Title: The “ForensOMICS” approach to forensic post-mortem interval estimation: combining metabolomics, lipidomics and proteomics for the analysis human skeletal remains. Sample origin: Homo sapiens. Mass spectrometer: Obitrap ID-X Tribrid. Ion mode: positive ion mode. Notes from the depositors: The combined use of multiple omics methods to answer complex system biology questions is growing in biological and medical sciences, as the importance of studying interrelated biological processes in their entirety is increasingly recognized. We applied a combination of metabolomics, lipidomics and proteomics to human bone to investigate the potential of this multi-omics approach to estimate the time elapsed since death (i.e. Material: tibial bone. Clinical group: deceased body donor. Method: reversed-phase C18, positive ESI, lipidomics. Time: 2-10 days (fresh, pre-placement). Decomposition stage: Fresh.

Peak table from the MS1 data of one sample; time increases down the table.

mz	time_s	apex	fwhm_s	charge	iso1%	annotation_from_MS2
584.4741	895	1.5e7	2	1	42
755.5324	895	1.5e7	2	2	75
628.5004	895	1.5e7	2	1	31
1124.8247	895	1.5e7	2	1	51
888.7650	895	1.5e7	2	1	62
623.4538	895	1.4e7	2	2	66
857.6000	895	1.4e7	2	2	104
777.5450	895	1.4e7	2	2	91
834.6163	895	1.3e7	2	-	-
992.7466	895	1.3e7	2	1	55
948.7203	895	1.3e7	2	1	62
1036.7726	895	1.3e7	2	1	58
799.5584	895	1.3e7	2	2	96
571.4296	895	1.2e7	2	2	53
1168.8514	895	1.2e7	2	1	79
904.7596	895	1.2e7	1	1	89
672.5269	895	1.2e7	2	1	47
772.6154	895	1.1e7	2	1	28
930.7757	895	1.0e7	1	1	68
860.6670	895	1.0e7	2	1	67
816.6414	895	1.0e7	2	1	58
584.4379	895	9.8e6	2	1	31
776.5741	895	9.7e6	2	1	24
601.4403	895	9.5e6	2	2	64
818.7242	895	9.4e6	2	1	37
920.6879	895	9.2e6	2	1	40
878.6416	895	9.2e6	2	-	-
628.4641	895	9.0e6	2	1	28
879.6125	895	9.0e6	2	2	125
821.5715	895	9.0e6	2	2	102
394.3540	895	8.9e6	2	1	26
716.5534	895	8.8e6	2	1	29
663.4558	895	8.5e6	2	-	-
843.5848	895	8.5e6	2	2	93
540.4118	895	8.2e6	2	1	21
377.3277	895	8.2e6	2	1	5
648.6301	895	8.2e6	2	1	12
964.7152	895	8.2e6	2	1	27
1140.8204	895	8.1e6	3	1	46
672.4905	895	8.1e6	2	1	42
901.6262	895	8.0e6	2	2	131
1096.7933	895	8.0e6	2	1	28
870.7554	895	7.9e6	2	1	31
1052.7672	895	7.9e6	2	1	48
452.3960	895	7.8e6	2	1	25
844.7395	895	7.6e6	2	1	61
1008.7417	895	7.3e6	2	1	64
881.7586	895	7.1e6	2	1	51
557.4142	895	7.1e6	2	1	47
744.5841	895	7.0e6	2	-	-
879.7423	895	6.9e6	2	1	82
794.7228	895	6.8e6	2	1	63
728.5895	895	6.8e6	2	1	53
716.5163	895	6.6e6	2	1	41
640.5370	895	6.5e6	2	-	-
664.4611	895	6.5e6	2	1	30
820.6008	895	6.4e6	2	-	-
865.5975	895	6.3e6	2	2	109
1184.8468	895	6.3e6	3	1	46
549.4171	895	6.2e6	2	2	68
760.5422	895	6.1e6	2	1	25
684.5630	895	6.1e6	2	-	-
496.3860	895	6.0e6	2	-	-
680.4813	895	6.0e6	2	-	-
579.4274	895	5.9e6	2	2	78
532.3859	895	5.8e6	2	-	-
788.6103	895	5.6e6	2	1	54
945.6523	895	5.5e6	2	2	79
452.3597	895	5.5e6	2	-	-
832.6360	895	5.3e6	2	1	46
862.7867	895	5.2e6	2	1	58
886.7496	895	5.1e6	2	-	-
923.6393	895	5.1e6	2	2	123
862.7483	895	4.9e6	2	-	-
853.7256	895	4.8e6	2	1	36
576.4126	895	4.7e6	2	-	-
990.1793	895	4.7e6	3	-	-
380.3384	895	4.6e6	2	-	-
924.7985	895	4.5e6	2	1	66
912.7657	895	4.5e6	2	-	-
700.5579	895	4.4e6	3	-	-
896.7710	895	4.3e6	2	1	65
792.7088	895	4.3e6	2	1	71
930.8483	895	4.2e6	3	1	70
554.4273	895	4.2e6	3	-	-
620.4384	895	4.2e6	2	-	-
535.4018	895	4.1e6	2	2	52
650.6454	895	4.0e6	2	1	57
443.3357	895	3.9e6	3	1	8
421.3538	895	3.8e6	2	-	-
926.8150	895	3.8e6	2	-	-
864.6253	895	3.8e6	2	-	-
596.5102	895	3.8e6	3	-	-
922.6675	895	3.7e6	2	-	-
877.7262	895	3.7e6	2	-	-
927.8197	895	3.7e6	2	-	-
928.8325	895	3.6e6	3	1	70	TG 56:4, C59H106O6 [M+NH4]+
910.1252	895	3.6e6	3	-	-
940.7980	895	3.6e6	2	1	61
855.7435	895	3.6e6	2	1	64
956.7905	895	3.5e6	2	-	-
792.6711	895	3.5e6	2	-	-
642.4794	895	3.4e6	3	-	-
488.3598	895	3.4e6	2	-	-
510.4015	895	3.3e6	2	-	-
598.4536	895	3.3e6	2	-	-
928.7610	895	3.2e6	2	-	-
487.3615	895	3.2e6	4	-	-
612.5057	895	3.2e6	4	-	-
524.4535	895	3.2e6	3	-	-
766.6549	895	3.2e6	2	-	-
527.4028	895	3.2e6	3	2	66
804.5687	895	3.1e6	2	-	-
804.6058	895	3.0e6	3	-	-
864.7642	895	3.0e6	2	-	-
638.5732	895	2.9e6	3	-	-
498.4015	895	2.8e6	2	-	-
686.5063	895	2.8e6	3	-	-
388.2556	895	2.8e6	2	-	-
911.7323	895	2.7e6	1	-	-
466.3756	895	2.7e6	2	-	-
367.3373	895	2.7e6	2	-	-
408.3697	895	2.7e6	2	-	-
607.4304	895	2.7e6	2	-	-
834.7566	895	2.6e6	2	1	31
861.7742	895	2.6e6	2	-	-
942.8103	895	2.6e6	2	1	20
363.3115	895	2.6e6	2	-	-
760.5798	895	2.6e6	2	-	-
887.6073	895	2.6e6	3	2	170
801.6856	895	2.5e6	1	-	-
888.8039	895	2.5e6	3	1	28
790.6930	895	2.5e6	2	-	-
656.5321	895	2.5e6	2	-	-
513.3877	895	2.4e6	2	-	-
967.6659	895	2.4e6	3	2	182
937.7477	895	2.4e6	1	-	-
369.3530	895	2.3e6	2	-	-
568.4794	895	2.3e6	2	-	-
592.7546	895	2.3e6	2	-	-
639.5771	895	2.2e6	2	-	-
851.7110	895	2.2e6	2	-	-
622.6141	895	2.1e6	2	-	-
766.6931	895	2.1e6	2	-	-
1012.1923	895	2.0e6	5	-	-
815.7008	896	9.5e6	2	1	56	SM 42:1;O2, C47H95N2O6P [M+H]+
813.6860	896	6.0e6	2	1	46	C47H94N2O6P+
787.6702	896	3.1e6	2	1	42
876.8010	899	1.6e7	2	1	55	TG 52:2, C55H102O6 [M+NH4]+
874.7862	899	1.4e7	2	1	64
902.8171	899	1.4e7	2	1	62	TG 54:3, C57H104O6 [M+NH4]+
900.8022	899	9.0e6	2	1	65
848.7703	899	8.0e6	2	1	54	TG 50:2, C53H98O6 [M+NH4]+
872.7712	899	5.3e6	2	1	57
846.7553	899	4.8e6	2	1	51	TG 50:3, C53H96O6 [M+NH4]+
850.7841	899	3.8e6	2	1	49
898.7864	899	2.9e6	2	1	73
820.7398	899	2.4e6	2	-	-	TG 48:2, C51H94O6 [M+NH4]+
822.7548	899	2.1e6	2	1	51	TG 48:1, C51H96O6 [M+NH4]+
